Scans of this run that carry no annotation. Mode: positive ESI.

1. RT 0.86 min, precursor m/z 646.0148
BEGIN PEAKS
(644.0098 10000)
(288.9087 1375)
(573.2391 1375)
(335.1137 1205)
(436.8910 1099)
(557.9811 1078)
(644.0961 1078)
(483.9646 1036)
(396.8575 1015)
(600.4882 1015)
(292.8998 994)
(406.9011 994)
(423.9889 994)
(500.4296 972)
(358.1339 952)
(231.0529 909)
(482.8630 867)
(297.9230 846)
END PEAKS

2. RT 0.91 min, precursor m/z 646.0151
BEGIN PEAKS
(644.0110 10000)
(304.0522 1442)
(622.0381 1373)
(534.9672 1282)
(472.1800 1213)
(491.9091 1190)
(367.8687 1167)
(420.4756 1167)
(493.7942 1167)
(254.0334 1144)
(322.8506 1144)
(475.8029 1121)
(583.9514 1121)
(245.8991 1030)
(315.8969 1030)
(412.9350 1007)
(129.0677 984)
(376.0010 984)
END PEAKS

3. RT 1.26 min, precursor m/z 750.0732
BEGIN PEAKS
(129.0513 10000)
(705.9727 3267)
(130.0566 1744)
(602.0187 1744)
(644.0285 1655)
(322.0467 1611)
(503.8242 1454)
(655.7534 1410)
(335.0336 1320)
(464.8340 1320)
(711.9208 1320)
(463.0483 1252)
(685.9636 1230)
(494.6732 1208)
(127.0719 1186)
(410.9133 1186)
(495.8766 1186)
(314.7494 1163)
END PEAKS

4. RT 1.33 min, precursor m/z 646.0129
BEGIN PEAKS
(644.0106 10000)
(443.4938 1448)
(466.9237 1219)
(518.0924 1089)
(254.9372 992)
(188.0241 927)
(487.6979 927)
(342.1930 911)
(422.1035 845)
(461.8639 845)
(509.8486 845)
(292.9643 829)
(339.9239 829)
(390.4591 829)
(471.0139 813)
(504.3195 797)
(424.2957 781)
(392.8789 764)
END PEAKS

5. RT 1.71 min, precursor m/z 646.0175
BEGIN PEAKS
(644.0126 10000)
(563.0553 1005)
(135.0002 989)
(546.9296 916)
(172.1010 901)
(253.0299 901)
(133.0668 857)
(522.2781 857)
(511.4663 798)
(644.1726 798)
(480.8381 768)
(472.8845 739)
(332.3716 724)
(356.1689 724)
(545.0667 724)
(323.2396 694)
(411.8167 694)
(503.9850 694)
END PEAKS

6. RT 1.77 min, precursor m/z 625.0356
BEGIN PEAKS
(622.0287 10000)
(623.0308 4033)
(540.0046 1744)
(477.9891 635)
(558.0141 622)
(475.9938 539)
(541.0096 440)
END PEAKS

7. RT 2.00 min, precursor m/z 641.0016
BEGIN PEAKS
(602.0238 10000)
(603.0230 8364)
(500.9368 5820)
(435.2925 5635)
(502.9148 5454)
(512.7805 5273)
(269.0407 5093)
(622.7806 5093)
(370.8950 4910)
(119.0840 4819)
(474.0092 4636)
(344.8796 4456)
(352.8933 4456)
(575.0828 4456)
(314.8835 4363)
(547.8646 4363)
(629.9208 4272)
(155.9920 4182)
END PEAKS

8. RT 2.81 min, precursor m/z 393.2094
BEGIN PEAKS
(393.2094 10000)
(119.9927 1204)
(309.1715 1179)
(87.0473 992)
(123.0897 968)
(275.9490 968)
(165.0441 894)
(219.0963 856)
(243.0978 844)
(309.2082 844)
(239.1554 819)
(287.9194 806)
(299.9924 806)
(295.2011 794)
(159.9928 782)
(136.9965 757)
(242.0481 757)
(355.2464 745)
END PEAKS

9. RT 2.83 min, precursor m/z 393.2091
BEGIN PEAKS
(393.2083 10000)
(347.1799 1302)
(331.1765 995)
(291.0483 860)
(277.9706 848)
(149.0170 811)
(176.0778 811)
(167.0294 798)
(204.1317 786)
(255.9764 762)
(310.0057 762)
(309.2151 750)
(346.1841 750)
(133.0759 737)
(165.0379 737)
(229.9301 737)
(188.9987 725)
(207.1022 725)
END PEAKS

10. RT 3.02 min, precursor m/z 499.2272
BEGIN PEAKS
(172.0965 10000)
(186.1123 6270)
(254.1006 5381)
(268.1149 4053)
(87.0446 1683)
(187.1218 930)
(194.0830 908)
(101.0634 875)
(303.0060 764)
(398.8361 753)
(307.9960 731)
(316.0095 731)
(396.2990 731)
(293.0392 720)
(344.3626 720)
(331.2308 709)
(357.4379 709)
(388.0115 709)
END PEAKS

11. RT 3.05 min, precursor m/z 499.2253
BEGIN PEAKS
(172.0974 10000)
(254.0998 8828)
(268.1156 6401)
(186.1125 5713)
(87.0449 2242)
(101.0562 1636)
(173.1040 1636)
(194.0768 1100)
(112.9935 1072)
(267.1562 1058)
(242.1036 1016)
(269.1197 973)
(206.1476 945)
(187.1146 931)
(261.0845 931)
(215.0829 903)
(391.6936 903)
(130.0883 889)
END PEAKS

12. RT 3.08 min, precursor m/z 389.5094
BEGIN PEAKS
(126.0966 10000)
(97.9978 9443)
(217.9031 9443)
(172.0982 9331)
(131.0060 9224)
(102.0560 7998)
(329.0018 7891)
(173.0647 7666)
(155.0151 7554)
(231.0571 7554)
(145.0490 7334)
(348.6891 7222)
(139.1175 7109)
(245.1759 7109)
(133.0863 7002)
(249.0764 7002)
(251.9020 7002)
(371.1893 7002)
END PEAKS

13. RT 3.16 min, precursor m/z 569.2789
BEGIN PEAKS
(569.2775 10000)
(172.0954 1317)
(186.1142 735)
(395.0414 539)
(547.2640 495)
(214.1189 488)
(87.0428 473)
(335.9293 473)
(430.8347 458)
(247.9825 444)
(299.9716 437)
(441.5072 429)
(480.2755 429)
(362.1103 422)
(310.1106 408)
(315.8225 408)
(397.0870 408)
(290.0654 400)
END PEAKS

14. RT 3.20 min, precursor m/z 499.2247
BEGIN PEAKS
(172.0973 10000)
(268.1165 7017)
(186.1121 6797)
(254.0997 3618)
(101.0608 2084)
(269.1196 1307)
(497.2524 1212)
(453.1998 1193)
(208.0971 1146)
(194.0762 1051)
(480.2461 966)
(251.0779 843)
(87.0458 824)
(179.0421 682)
(379.8773 635)
(86.0624 625)
(319.0351 625)
(253.9128 606)
END PEAKS

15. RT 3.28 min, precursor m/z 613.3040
BEGIN PEAKS
(613.3026 10000)
(494.0453 1025)
(254.1033 929)
(492.0940 901)
(186.1142 888)
(480.0969 874)
(272.0130 861)
(87.0428 847)
(335.1718 833)
(505.7403 833)
(412.0827 820)
(559.0117 820)
(189.1490 792)
(419.0659 792)
(469.1388 792)
(131.0880 779)
(525.1031 779)
(327.2155 765)
END PEAKS

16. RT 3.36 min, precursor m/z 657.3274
BEGIN PEAKS
(657.3282 10000)
(87.0448 754)
(597.6750 724)
(450.8511 704)
(189.0423 665)
(279.0487 645)
(410.0470 645)
(349.2120 625)
(575.7118 625)
(200.1347 595)
(368.9789 595)
(373.9680 595)
(496.1509 595)
(482.0330 585)
(507.8259 575)
(518.5450 575)
(627.0195 575)
(379.8968 565)
END PEAKS

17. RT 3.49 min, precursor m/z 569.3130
BEGIN PEAKS
(569.3137 10000)
(172.0995 265)
(286.0333 153)
(173.1040 135)
(186.1109 133)
(181.0002 132)
(424.0338 132)
(113.0739 128)
(496.5277 128)
(366.1965 126)
(340.8631 123)
(354.1754 121)
(148.0648 119)
(402.6850 119)
(428.2859 119)
(246.1420 117)
(247.0786 117)
(368.0784 117)
END PEAKS

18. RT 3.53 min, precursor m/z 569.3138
BEGIN PEAKS
(569.3130 10000)
(172.0953 652)
(299.0909 628)
(255.0675 588)
(208.1680 555)
(210.0885 555)
(351.0575 540)
(435.0519 531)
(461.2234 515)
(567.2106 515)
(86.0625 507)
(235.1477 507)
(213.0701 499)
(561.7633 499)
(199.0759 491)
(260.9402 491)
(313.1431 491)
(87.0437 483)
END PEAKS

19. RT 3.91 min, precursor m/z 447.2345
BEGIN PEAKS
(447.2341 10000)
(247.0832 3904)
(216.1236 3867)
(139.0801 3457)
(142.9971 3010)
(307.1559 3010)
(87.0465 2937)
(109.0304 2937)
(240.1154 2788)
(385.1894 2788)
(277.0979 2751)
(321.1226 2715)
(86.0938 2676)
(257.1643 2639)
(199.1389 2603)
(377.2628 2566)
(211.0699 2527)
(219.0919 2527)
END PEAKS

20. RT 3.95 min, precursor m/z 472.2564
BEGIN PEAKS
(472.2540 10000)
(186.1120 2261)
(101.0611 1564)
(469.2524 1153)
(201.1276 1107)
(187.1148 1050)
(200.1289 970)
(89.0565 959)
(213.1411 959)
(470.2450 936)
(199.0955 913)
(279.0295 913)
(133.0819 902)
(126.9846 856)
(285.0456 856)
(369.2197 845)
(434.0489 822)
(299.0874 799)
END PEAKS

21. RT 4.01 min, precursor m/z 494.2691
BEGIN PEAKS
(494.2711 10000)
(172.0956 1890)
(491.7567 1605)
(247.1348 1588)
(223.0662 1538)
(359.2502 1538)
(89.0601 1522)
(133.0851 1472)
(491.2594 1472)
(229.0815 1405)
(97.0770 1321)
(186.1128 1321)
(204.9107 1271)
(267.1135 1271)
(378.0044 1271)
(159.0608 1237)
(359.1014 1237)
(323.1393 1221)
END PEAKS

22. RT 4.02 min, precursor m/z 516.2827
BEGIN PEAKS
(516.2812 10000)
(513.2704 1558)
(514.2786 1063)
(186.1131 867)
(177.1116 751)
(172.0998 684)
(255.0472 684)
(101.0623 569)
(334.0882 548)
(259.0936 542)
(282.1271 542)
(419.4814 508)
(305.9584 494)
(397.1784 487)
(427.1346 487)
(151.0080 481)
(349.1349 481)
(221.0428 474)
END PEAKS

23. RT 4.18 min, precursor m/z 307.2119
BEGIN PEAKS
(121.0137 10000)
(137.0084 8706)
(171.0129 6880)
(153.0037 5303)
(155.0190 3267)
(119.0013 1539)
(122.9949 1368)
(172.0133 961)
(138.9831 936)
(138.0071 920)
(122.0127 896)
(130.9992 863)
(157.1000 831)
(156.0208 814)
(239.1069 790)
(143.9878 782)
(199.1432 773)
(205.1105 757)
END PEAKS

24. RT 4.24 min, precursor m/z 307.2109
BEGIN PEAKS
(137.0089 10000)
(121.0135 9033)
(171.0143 7314)
(153.0042 6440)
(155.0188 4072)
(139.0051 2126)
(154.0058 1986)
(118.9982 1659)
(173.0123 1613)
(104.9835 1426)
(138.0065 1348)
(172.0160 1332)
(205.1087 1223)
(223.1199 1083)
(305.1519 1052)
(147.0802 934)
(122.0136 927)
(91.0556 911)
END PEAKS

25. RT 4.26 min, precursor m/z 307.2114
BEGIN PEAKS
(121.0143 10000)
(137.0090 9048)
(153.0026 7383)
(171.0137 7188)
(155.0192 5312)
(138.0096 1854)
(154.0040 1760)
(118.9972 1752)
(104.9835 1479)
(172.0180 1428)
(123.0083 1301)
(139.0217 1267)
(223.1197 1259)
(122.0124 1241)
(138.9883 1190)
(173.0164 995)
(139.0058 969)
(119.0522 944)
END PEAKS

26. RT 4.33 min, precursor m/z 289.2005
BEGIN PEAKS
(137.0071 10000)
(121.0121 7749)
(171.0130 6602)
(84.9590 4768)
(132.9611 4106)
(156.9967 3765)
(153.0017 3691)
(104.9841 3008)
(237.0770 2959)
(150.9725 2715)
(155.0214 2445)
(124.0853 2372)
(140.9951 2323)
(118.9968 2274)
(122.9926 2274)
(97.0672 2053)
(241.0345 2053)
(95.0252 2029)
END PEAKS

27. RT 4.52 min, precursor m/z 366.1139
BEGIN PEAKS
(347.0554 10000)
(366.1096 4424)
(348.0606 3489)
(301.0494 3022)
(119.0862 2202)
(215.0033 1813)
(330.0846 1813)
(303.1135 1774)
(283.1054 1735)
(315.0712 1676)
(215.1073 1598)
(315.0419 1501)
(345.0704 1501)
(334.2481 1482)
(349.0627 1482)
(209.0726 1443)
(235.0024 1443)
(106.0697 1404)
END PEAKS

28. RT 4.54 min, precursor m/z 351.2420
BEGIN PEAKS
(266.1905 10000)
(267.1901 2854)
(223.1339 1975)
(86.0607 1622)
(230.1434 1195)
(190.9306 1097)
(200.0968 1073)
(226.9467 1012)
(166.0571 963)
(185.1186 963)
(229.0738 963)
(124.0024 939)
(148.0859 939)
(171.0360 927)
(243.0924 903)
(215.1500 891)
(164.9675 842)
(201.0670 829)
END PEAKS

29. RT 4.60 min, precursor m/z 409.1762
BEGIN PEAKS
(265.0790 10000)
(247.0668 4980)
(144.9633 4297)
(283.0912 3203)
(229.0547 2727)
(359.2381 2708)
(407.1634 2666)
(219.0769 2252)
(266.0808 1921)
(259.0456 1859)
(235.1020 1818)
(193.9313 1715)
(87.0465 1611)
(237.0858 1570)
(254.9406 1570)
(393.9575 1570)
(100.9404 1509)
(130.0725 1488)
END PEAKS

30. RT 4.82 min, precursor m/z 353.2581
BEGIN PEAKS
(268.2044 10000)
(86.0596 3333)
(269.2060 2878)
(230.1400 1862)
(353.2585 1862)
(132.9612 1646)
(253.1247 1624)
(103.0144 1515)
(133.1080 1493)
(181.0136 1428)
(199.0254 1428)
(242.0264 1385)
(333.2855 1385)
(335.1573 1364)
(117.0684 1321)
(100.9903 1299)
(250.8839 1299)
(257.1451 1299)
END PEAKS

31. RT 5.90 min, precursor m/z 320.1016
BEGIN PEAKS
(252.1150 10000)
(176.1438 3818)
(254.1118 3323)
(253.1172 2084)
(177.1478 1046)
(134.0979 873)
(160.1130 744)
(255.1158 430)
(146.0943 416)
END PEAKS

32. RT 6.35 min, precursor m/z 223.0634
BEGIN PEAKS
(209.0134 10000)
(207.0345 8789)
(191.0022 8037)
(196.9774 2395)
(169.0355 1737)
(189.0217 1677)
(179.0024 1393)
(76.0227 1302)
(179.1035 1302)
(98.9766 1257)
(211.0048 1227)
(192.0016 1183)
(151.0237 1153)
(90.9059 1078)
(162.9715 1063)
(178.0673 1063)
(221.1552 1048)
(125.0718 1033)
END PEAKS

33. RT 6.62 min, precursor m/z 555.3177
BEGIN PEAKS
(289.1531 10000)
(287.1996 2900)
(233.0920 2410)
(290.1555 1729)
(307.1654 734)
(177.0335 634)
(288.2014 586)
(291.1924 574)
(234.0946 568)
(471.1913 479)
(454.2646 444)
(173.0125 426)
(317.2104 420)
(455.0829 409)
(120.9660 403)
END PEAKS

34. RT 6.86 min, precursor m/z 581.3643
BEGIN PEAKS
(581.3630 10000)
(293.2088 1351)
(327.1820 831)
(321.2475 603)
(260.1126 582)
(343.1635 540)
(184.0761 443)
(261.1140 443)
(311.2054 437)
(332.9851 437)
(380.0215 437)
(449.0343 437)
(312.1971 416)
(345.2345 416)
(319.2240 409)
(316.2329 402)
(579.3523 395)
(349.1428 388)
END PEAKS

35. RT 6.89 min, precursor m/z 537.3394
BEGIN PEAKS
(537.3381 10000)
(345.1996 803)
(186.1143 737)
(98.9865 679)
(141.0047 646)
(271.1057 637)
(351.2463 621)
(87.0447 612)
(182.0208 555)
(459.2446 555)
(319.1136 538)
(311.2708 522)
(234.1897 505)
(239.0753 505)
(263.1964 505)
(354.2243 505)
(406.0317 505)
(493.2418 480)
END PEAKS

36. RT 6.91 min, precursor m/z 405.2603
BEGIN PEAKS
(405.2613 10000)
(173.0047 649)
(284.2647 564)
(283.2607 545)
(269.0962 509)
(293.1374 502)
(341.2377 453)
(144.0690 447)
(326.1494 435)
(207.8669 429)
(315.2033 429)
(99.0458 423)
(183.0819 410)
(151.0726 404)
(271.0009 404)
(300.8333 392)
(86.0589 386)
(185.0158 386)
END PEAKS

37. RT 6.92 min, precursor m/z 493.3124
BEGIN PEAKS
(493.3120 10000)
(232.0574 1847)
(116.9759 1493)
(419.1802 1434)
(162.9918 1415)
(321.0628 1415)
(354.0521 1395)
(157.0740 1238)
(269.7227 1199)
(164.0647 1179)
(329.1968 1179)
(139.0332 1159)
(355.1964 1159)
(132.9865 1140)
(452.0934 1140)
(254.1001 1100)
(402.1945 1080)
(162.9715 1061)
END PEAKS

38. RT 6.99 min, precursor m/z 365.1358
BEGIN PEAKS
(365.1361 10000)
(325.2067 1708)
(177.1797 1613)
(155.0078 1593)
(85.0272 1497)
(270.1082 1382)
(168.1027 1344)
(166.0725 1324)
(192.9883 1324)
(203.0572 1305)
(179.9668 1285)
(105.0728 1248)
(164.0826 1209)
(241.1921 1190)
(229.0076 1171)
(109.1039 1152)
(200.0787 1152)
(210.9916 1152)
END PEAKS

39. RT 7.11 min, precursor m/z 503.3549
BEGIN PEAKS
(503.3537 10000)
(222.1111 1033)
(382.2178 862)
(194.9930 839)
(342.1674 826)
(121.0315 814)
(171.1191 802)
(205.0330 802)
(183.1140 790)
(373.1996 790)
(460.0797 790)
(202.0463 778)
(213.1397 765)
(397.1188 765)
(255.1023 753)
(401.1663 753)
(440.1465 753)
(301.1531 717)
END PEAKS

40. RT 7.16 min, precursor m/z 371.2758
BEGIN PEAKS
(371.2763 10000)
(263.2354 1937)
(175.1476 1771)
(93.0528 1587)
(119.9599 1421)
(121.0139 1328)
(121.0708 1328)
(346.6537 1310)
(81.0685 1292)
(121.0962 1236)
(109.0698 1218)
(91.0537 1181)
(304.0970 1181)
(100.9723 1144)
(212.9799 1144)
(326.3313 1144)
(131.0424 1125)
(217.1962 1107)
END PEAKS

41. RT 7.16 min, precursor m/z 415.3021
BEGIN PEAKS
(415.3007 10000)
(297.2794 1337)
(271.0923 1097)
(211.0058 1083)
(138.1133 1013)
(221.1461 984)
(178.9756 970)
(387.1686 970)
(222.9919 956)
(298.1458 956)
(293.2399 872)
(135.0324 844)
(185.0318 830)
(301.1415 830)
(332.1900 830)
(338.0094 830)
(145.0082 816)
(165.0286 801)
END PEAKS

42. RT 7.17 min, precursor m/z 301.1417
BEGIN PEAKS
(301.1403 10000)
(245.0780 2568)
(235.0621 1156)
(89.0613 1008)
(220.9529 981)
(253.0784 914)
(160.9991 887)
(167.0396 887)
(201.0611 887)
(218.0849 860)
(134.0822 847)
(165.9759 833)
(263.0897 820)
(171.0089 806)
(120.0884 793)
(229.0354 793)
(177.1133 779)
(279.1517 779)
END PEAKS

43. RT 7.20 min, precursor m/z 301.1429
BEGIN PEAKS
(301.1403 10000)
(245.0773 3931)
(235.0626 3794)
(197.0129 3333)
(222.9913 3196)
(160.9899 3057)
(179.0027 2690)
(204.9818 2551)
(297.0605 2345)
(166.9828 2000)
(165.9880 1793)
(181.0108 1702)
(298.0738 1678)
(177.1464 1632)
(149.0208 1541)
(239.1368 1517)
(180.0919 1494)
(113.0295 1471)
END PEAKS

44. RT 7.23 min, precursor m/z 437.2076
BEGIN PEAKS
(297.0652 10000)
(271.0833 7627)
(195.0129 7251)
(279.0522 6152)
(253.0759 4912)
(235.0619 4236)
(241.0009 4124)
(204.0164 4114)
(261.0435 3992)
(222.9906 3826)
(223.0432 3826)
(251.0731 3337)
(186.0099 3237)
(315.0749 3171)
(409.1908 2871)
(353.1286 2849)
(335.1130 2595)
(204.9836 2251)
END PEAKS

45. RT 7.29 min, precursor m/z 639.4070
BEGIN PEAKS
(639.4086 10000)
(301.1385 598)
(359.2189 529)
(553.3069 411)
(156.9869 363)
(386.2361 342)
(172.0151 331)
(370.9948 331)
(399.1900 326)
(315.1201 320)
(359.2600 315)
(396.2006 315)
(308.0836 310)
(365.1399 304)
(336.2266 299)
(429.0436 299)
(177.1109 294)
(355.1679 294)
END PEAKS

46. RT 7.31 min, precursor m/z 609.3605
BEGIN PEAKS
(609.3599 10000)
(301.1396 543)
(552.3619 464)
(551.3544 366)
(302.1451 228)
(257.0976 183)
(149.0609 168)
(133.0990 154)
(376.4217 154)
(141.0166 150)
(273.0966 147)
(305.8614 145)
(492.0859 145)
(95.0486 143)
(333.2372 143)
(331.2297 138)
(377.1820 138)
(185.0430 136)
END PEAKS

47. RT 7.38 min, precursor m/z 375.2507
BEGIN PEAKS
(375.2483 10000)
(242.0295 884)
(191.0130 860)
(249.1299 825)
(171.0827 801)
(281.1131 801)
(98.0688 789)
(142.9805 753)
(347.1948 753)
(324.1016 741)
(175.1504 729)
(219.0933 705)
(173.0308 681)
(228.9634 657)
(315.1870 657)
(96.0883 645)
(313.2043 645)
(315.2294 645)
END PEAKS

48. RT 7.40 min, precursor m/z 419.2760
BEGIN PEAKS
(419.2770 10000)
(293.1359 1262)
(357.2328 765)
(115.9610 645)
(357.1751 557)
(150.0333 463)
(265.1935 463)
(81.0668 450)
(237.1672 443)
(317.1880 436)
(183.0361 429)
(193.1982 429)
(140.9716 416)
(169.1586 416)
(212.1396 410)
(288.0780 403)
(359.2635 403)
(149.9871 396)
END PEAKS

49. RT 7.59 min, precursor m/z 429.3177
BEGIN PEAKS
(429.3163 10000)
(311.2970 2654)
(413.2721 1963)
(189.0069 1575)
(343.2113 1025)
(162.9918 1014)
(280.1382 831)
(133.0851 809)
(343.2323 734)
(312.2983 712)
(111.0702 690)
(252.0851 679)
(239.9215 658)
(427.2239 658)
(149.0750 647)
(151.0945 637)
(355.1789 637)
(381.3710 626)
END PEAKS

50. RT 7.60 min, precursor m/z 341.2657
BEGIN PEAKS
(341.2648 10000)
(271.1557 1145)
(265.1838 1113)
(103.0548 914)
(253.1507 840)
(135.0811 830)
(297.1769 788)
(85.0327 778)
(177.0791 735)
(209.1128 735)
(249.1017 724)
(168.9984 693)
(175.1188 693)
(163.0680 683)
(289.1682 683)
(158.0998 672)
(227.0870 662)
(201.0811 651)
END PEAKS

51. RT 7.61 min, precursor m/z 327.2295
BEGIN PEAKS
(327.2290 10000)
(153.0023 2131)
(137.0097 1713)
(272.2340 1186)
(145.0201 1174)
(205.0147 1042)
(135.1160 946)
(109.1073 934)
(97.1044 922)
(112.1246 922)
(121.0403 898)
(120.0929 862)
(186.0096 826)
(143.0542 803)
(265.2032 803)
(97.0476 778)
(127.0073 778)
(220.0656 743)
END PEAKS

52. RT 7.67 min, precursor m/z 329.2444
BEGIN PEAKS
(327.2297 10000)
(329.2455 7344)
(153.0020 1979)
(327.3804 1423)
(137.0085 1315)
(171.0145 1288)
(121.0143 1233)
(122.0156 948)
(135.0764 935)
(134.1077 922)
(240.2635 867)
(107.9597 840)
(147.1156 840)
(139.1410 826)
(272.1541 826)
(185.1266 813)
(151.0945 800)
(222.0756 786)
END PEAKS

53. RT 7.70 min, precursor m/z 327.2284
BEGIN PEAKS
(327.2293 10000)
(121.0096 1180)
(137.0067 1144)
(149.0535 1022)
(171.0117 1010)
(181.0565 839)
(195.0513 827)
(132.9635 803)
(109.0989 791)
(82.0723 767)
(124.0887 754)
(175.1503 754)
(309.0892 730)
(163.0984 706)
(241.0376 706)
(192.1826 681)
(153.0023 669)
(186.0963 669)
END PEAKS

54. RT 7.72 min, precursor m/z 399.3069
BEGIN PEAKS
(399.3061 10000)
(311.2939 1472)
(353.9584 871)
(157.0142 817)
(115.9638 771)
(379.3198 656)
(209.0035 648)
(134.9401 632)
(131.9795 586)
(294.9551 578)
(374.9723 563)
(343.2273 547)
(195.9798 540)
(327.0898 540)
(119.0862 532)
(133.9747 532)
(337.9827 532)
(191.8712 524)
END PEAKS

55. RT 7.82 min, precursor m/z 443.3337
BEGIN PEAKS
(443.3329 10000)
(321.2409 509)
(95.0872 391)
(301.1391 375)
(171.0073 364)
(102.0641 354)
(218.9226 343)
(109.0989 327)
(161.1265 322)
(235.0379 322)
(172.0984 300)
(107.0610 295)
(219.0521 295)
(238.9679 295)
(281.9391 295)
(133.1059 289)
(145.1065 289)
(386.2045 289)
END PEAKS

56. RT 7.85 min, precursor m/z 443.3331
BEGIN PEAKS
(443.3314 10000)
(343.2260 1083)
(424.4025 1013)
(237.0356 895)
(339.0633 860)
(162.9851 754)
(158.0048 742)
(114.0804 730)
(254.0905 718)
(269.1842 718)
(330.2112 718)
(137.0104 695)
(155.0201 695)
(107.9639 671)
(119.0819 671)
(325.3268 671)
(268.0698 660)
(137.0663 648)
END PEAKS

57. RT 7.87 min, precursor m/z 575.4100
BEGIN PEAKS
(575.4108 10000)
(268.1186 1403)
(291.2319 1033)
(149.0292 947)
(173.0831 947)
(297.1891 898)
(273.1061 800)
(311.2547 800)
(319.1561 800)
(93.0701 787)
(164.1182 787)
(205.1043 762)
(261.1329 762)
(247.2023 750)
(301.1432 750)
(309.1941 714)
(243.0761 701)
(410.1923 701)
END PEAKS

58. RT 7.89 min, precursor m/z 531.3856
BEGIN PEAKS
(531.3860 10000)
(87.0447 334)
(165.0905 293)
(221.1668 293)
(245.1947 289)
(149.1021 284)
(305.2460 284)
(105.0667 280)
(247.0131 275)
(249.2364 271)
(291.2303 271)
(262.9320 266)
(380.3507 262)
(172.0750 257)
(131.0517 248)
(271.1548 248)
(172.1011 244)
(187.9998 244)
END PEAKS

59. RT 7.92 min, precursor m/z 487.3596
BEGIN PEAKS
(487.3600 10000)
(172.0151 300)
(217.9553 276)
(178.9706 236)
(251.0322 232)
(373.1962 226)
(172.1012 222)
(214.9294 219)
(207.9932 212)
(195.0682 209)
(310.9554 205)
(145.0204 202)
(266.9254 199)
(219.1023 195)
(381.2277 195)
(426.2479 195)
(176.9020 192)
(267.1204 189)
END PEAKS

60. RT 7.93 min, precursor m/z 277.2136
BEGIN PEAKS
(149.0235 10000)
(176.1413 1571)
(139.9892 1554)
(91.0577 1282)
(108.0921 1202)
(191.0462 1074)
(165.0748 1058)
(205.9910 1042)
(125.0897 1010)
(159.1115 1010)
(100.9745 994)
(180.1108 945)
(187.1476 945)
(219.1317 945)
(85.0053 930)
(166.0444 914)
(186.1022 881)
(135.1139 865)
END PEAKS

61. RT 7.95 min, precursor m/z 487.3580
BEGIN PEAKS
(487.3610 10000)
(485.1024 1414)
(121.0635 1178)
(298.2010 955)
(209.0755 864)
(196.8688 851)
(217.0382 851)
(223.1228 851)
(485.2426 851)
(222.9389 825)
(233.1172 825)
(295.1567 798)
(212.9976 786)
(209.1214 746)
(242.1935 746)
(360.2818 746)
(405.2567 746)
(313.2628 733)
END PEAKS

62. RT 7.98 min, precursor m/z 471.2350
BEGIN PEAKS
(471.2355 10000)
(142.9390 2202)
(391.2787 498)
(228.0497 152)
(469.3124 144)
(392.2903 133)
(303.2240 128)
(126.9487 123)
(96.0902 119)
(216.9757 114)
(394.3464 112)
(187.1528 111)
(232.1512 111)
(144.9333 109)
(262.1169 108)
(349.2500 103)
(107.0069 102)
(151.0407 100)
END PEAKS

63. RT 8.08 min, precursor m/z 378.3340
BEGIN PEAKS
(378.3351 10000)
(111.0366 2029)
(361.1574 1782)
(105.0706 1721)
(75.0308 1476)
(333.1292 1353)
(233.1093 1229)
(298.1985 1229)
(274.1781 1188)
(337.1949 1168)
(148.9393 1147)
(260.9593 1147)
(358.3502 1107)
(221.0692 1086)
(349.0752 1086)
(169.1533 1066)
(306.1669 1025)
(153.0214 1004)
END PEAKS

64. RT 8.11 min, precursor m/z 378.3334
BEGIN PEAKS
(378.3332 10000)
(111.0366 946)
(107.0866 681)
(129.0572 662)
(240.8431 643)
(95.0058 634)
(194.9874 634)
(362.3410 634)
(274.9886 624)
(241.1208 615)
(250.2166 615)
(331.9618 605)
(184.8939 558)
(350.2723 558)
(114.9675 539)
(121.0643 539)
(350.2202 530)
(317.0673 520)
END PEAKS

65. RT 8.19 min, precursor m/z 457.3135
BEGIN PEAKS
(457.3139 10000)
(331.2119 1490)
(101.0703 1118)
(143.0946 1017)
(220.1008 974)
(121.0118 960)
(201.1317 945)
(417.2081 945)
(387.3344 917)
(441.2234 888)
(281.1618 874)
(455.1790 874)
(138.0596 859)
(139.1316 845)
(159.0336 845)
(305.2424 831)
(110.0166 817)
(213.0323 817)
END PEAKS

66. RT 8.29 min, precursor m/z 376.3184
BEGIN PEAKS
(376.3175 10000)
(80.9505 1131)
(133.1057 1116)
(233.1606 955)
(291.2451 955)
(174.0916 925)
(126.0788 911)
(187.0359 896)
(227.1199 881)
(143.0898 837)
(221.1542 822)
(180.9280 793)
(374.2029 778)
(162.0059 764)
(194.1057 764)
(268.1642 749)
(337.3266 749)
(164.9138 734)
END PEAKS

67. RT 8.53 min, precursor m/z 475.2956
BEGIN PEAKS
(251.0470 10000)
(307.1091 9507)
(363.1711 9507)
(308.1109 3325)
(252.0481 2468)
(364.1780 1989)
(473.3336 1440)
(472.3477 1223)
(305.2529 1086)
(269.0638 880)
(137.0076 823)
(345.2770 823)
(455.3330 800)
(205.1100 731)
(213.0063 731)
(307.2307 731)
(473.3672 731)
(419.2290 720)
END PEAKS

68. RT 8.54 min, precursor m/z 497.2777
BEGIN PEAKS
(497.2794 10000)
(112.0319 2413)
(121.0119 2015)
(495.3301 1940)
(90.9760 1642)
(301.0919 1592)
(253.0615 1567)
(216.1048 1493)
(371.2511 1418)
(186.1153 1393)
(165.1207 1343)
(284.8308 1343)
(207.1194 1294)
(333.2384 1294)
(370.2367 1294)
(495.3688 1294)
(255.1120 1268)
(294.2113 1268)
END PEAKS

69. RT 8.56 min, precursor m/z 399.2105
BEGIN PEAKS
(399.2109 10000)
(243.0705 1143)
(117.9589 963)
(301.1443 710)
(115.9633 652)
(169.0784 652)
(210.0896 640)
(201.0359 575)
(80.0532 543)
(331.3031 523)
(149.9895 517)
(156.0491 517)
(245.0743 517)
(309.9546 517)
(182.9618 497)
(128.1568 491)
(212.1077 491)
(150.9624 471)
END PEAKS

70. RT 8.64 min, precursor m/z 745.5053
BEGIN PEAKS
(745.5050 10000)
(254.8317 548)
(309.2741 513)
(260.9743 378)
(150.1428 344)
(268.1087 324)
(289.1586 324)
(743.7598 324)
(492.2616 314)
(133.0827 304)
(413.1610 299)
(325.0836 294)
(475.1913 294)
(187.0437 279)
(565.0664 279)
(214.0578 274)
(379.2771 274)
(383.2640 274)
END PEAKS

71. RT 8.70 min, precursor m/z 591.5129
BEGIN PEAKS
(591.5101 10000)
(309.2775 1433)
(331.2164 832)
(313.2040 679)
(571.5378 643)
(310.3081 496)
(572.5434 472)
(331.2578 419)
(150.0988 401)
(180.9851 384)
(295.2020 378)
(87.0484 366)
(239.1550 366)
(311.3122 360)
(333.2521 360)
(547.3610 360)
(332.3129 348)
(142.9445 342)
END PEAKS

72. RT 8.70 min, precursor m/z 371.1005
BEGIN PEAKS
(285.0091 10000)
(266.9989 6768)
(268.9785 4238)
(299.0607 4204)
(281.0515 3384)
(286.0118 2710)
(287.0067 1991)
(250.9654 1707)
(303.0168 1678)
(283.0316 1639)
(149.0444 1582)
(300.0612 1210)
(225.0408 1201)
(267.9990 1181)
(167.0556 1071)
(269.9781 969)
(301.0607 955)
(169.0379 921)
END PEAKS

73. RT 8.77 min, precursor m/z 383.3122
BEGIN PEAKS
(383.3114 10000)
(214.2545 579)
(129.0489 501)
(324.3274 473)
(161.0281 401)
(107.0898 395)
(381.3320 390)
(147.1180 373)
(125.0985 362)
(165.1128 362)
(141.0353 356)
(133.1057 345)
(240.1403 345)
(263.1190 345)
(84.0911 328)
(256.0846 328)
(95.0892 323)
(337.1550 317)
END PEAKS

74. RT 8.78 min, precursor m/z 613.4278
BEGIN PEAKS
(613.4288 10000)
(124.1286 1310)
(207.0393 898)
(123.1184 873)
(87.0465 847)
(380.3079 822)
(565.4449 783)
(394.1767 770)
(232.0725 757)
(198.9357 745)
(423.2237 745)
(163.0451 732)
(265.8349 732)
(279.8599 732)
(151.0114 706)
(313.2733 681)
(138.9090 668)
(140.0689 668)
END PEAKS

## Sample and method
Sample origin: Rattus norvegicus
Instrument: maXis
Sample: blank injection
Study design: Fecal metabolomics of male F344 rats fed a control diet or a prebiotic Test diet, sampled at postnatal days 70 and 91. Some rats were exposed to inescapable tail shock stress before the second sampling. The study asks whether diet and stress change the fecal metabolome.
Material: feces
Method: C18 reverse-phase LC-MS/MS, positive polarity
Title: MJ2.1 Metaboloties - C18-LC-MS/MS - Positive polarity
